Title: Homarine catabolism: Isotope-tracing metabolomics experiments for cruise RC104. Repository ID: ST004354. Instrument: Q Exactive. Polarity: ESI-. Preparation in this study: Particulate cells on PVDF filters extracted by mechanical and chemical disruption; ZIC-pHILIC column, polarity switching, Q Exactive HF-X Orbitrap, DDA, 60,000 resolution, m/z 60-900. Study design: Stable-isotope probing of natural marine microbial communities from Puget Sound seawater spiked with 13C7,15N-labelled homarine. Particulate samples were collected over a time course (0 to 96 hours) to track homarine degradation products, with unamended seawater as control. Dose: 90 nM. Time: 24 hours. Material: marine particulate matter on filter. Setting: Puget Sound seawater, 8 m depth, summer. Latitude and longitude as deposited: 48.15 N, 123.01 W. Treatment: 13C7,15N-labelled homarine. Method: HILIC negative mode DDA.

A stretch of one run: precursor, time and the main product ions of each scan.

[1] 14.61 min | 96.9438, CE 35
strong (>30%): 79.956

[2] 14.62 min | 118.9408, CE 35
strong (>30%): 95.951 118.941

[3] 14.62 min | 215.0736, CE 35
strong (>30%): 215.074
medium (5-30%): 65.957 66.965 144.000 147.100 149.116
weak (<5%): 92.049 93.053 138.039 139.042 142.996 144.008 158.007 159.011

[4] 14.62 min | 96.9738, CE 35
strong (>30%): 79.956

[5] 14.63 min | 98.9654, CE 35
strong (>30%): 98.963
medium (5-30%): 81.952

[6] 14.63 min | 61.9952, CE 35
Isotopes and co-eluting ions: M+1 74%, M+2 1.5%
strong (>30%): 61.987 61.995

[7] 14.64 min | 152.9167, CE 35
strong (>30%): 152.917

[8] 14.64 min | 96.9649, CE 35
strong (>30%): 79.956

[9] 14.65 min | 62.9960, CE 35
strong (>30%): 62.996

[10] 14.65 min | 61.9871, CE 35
strong (>30%): 61.987 61.995
weak (<5%): 60.992

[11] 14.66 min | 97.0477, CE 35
strong (>30%): 79.956

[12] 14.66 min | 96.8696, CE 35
strong (>30%): 79.956

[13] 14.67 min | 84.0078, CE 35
strong (>30%): 53.912 57.039 67.004 73.102 73.104

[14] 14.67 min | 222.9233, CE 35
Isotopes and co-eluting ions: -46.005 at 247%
strong (>30%): 61.017 65.074 98.042 118.050 220.001

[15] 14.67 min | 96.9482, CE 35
strong (>30%): 79.956

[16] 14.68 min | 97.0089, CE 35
strong (>30%): 79.956

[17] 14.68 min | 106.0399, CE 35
strong (>30%): 106.040
medium (5-30%): 64.018 65.013
weak (<5%): 59.995 79.029

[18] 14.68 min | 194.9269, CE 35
strong (>30%): 96.959
weak (<5%): 194.927

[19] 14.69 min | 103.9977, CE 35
strong (>30%): 60.008
medium (5-30%): 74.034 77.980 78.951 82.899 101.088

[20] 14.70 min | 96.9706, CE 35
strong (>30%): 79.956

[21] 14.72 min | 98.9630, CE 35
strong (>30%): 98.963
medium (5-30%): 81.952
weak (<5%): 81.960

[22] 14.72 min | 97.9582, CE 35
strong (>30%): 97.958
weak (<5%): 80.956 81.952

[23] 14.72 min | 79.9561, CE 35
strong (>30%): 79.956

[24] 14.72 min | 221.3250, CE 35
strong (>30%): 98.955 218.774
medium (5-30%): 64.017 65.942 96.959 104.907 138.936 174.198 176.225 198.193

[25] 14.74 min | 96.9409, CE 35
strong (>30%): 79.956

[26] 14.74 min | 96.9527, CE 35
strong (>30%): 79.956

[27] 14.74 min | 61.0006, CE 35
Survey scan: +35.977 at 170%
strong (>30%): 60.992

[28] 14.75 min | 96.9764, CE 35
strong (>30%): 79.956

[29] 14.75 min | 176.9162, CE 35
strong (>30%): 96.959
weak (<5%): 97.039 176.916

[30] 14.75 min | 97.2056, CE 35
strong (>30%): 79.956
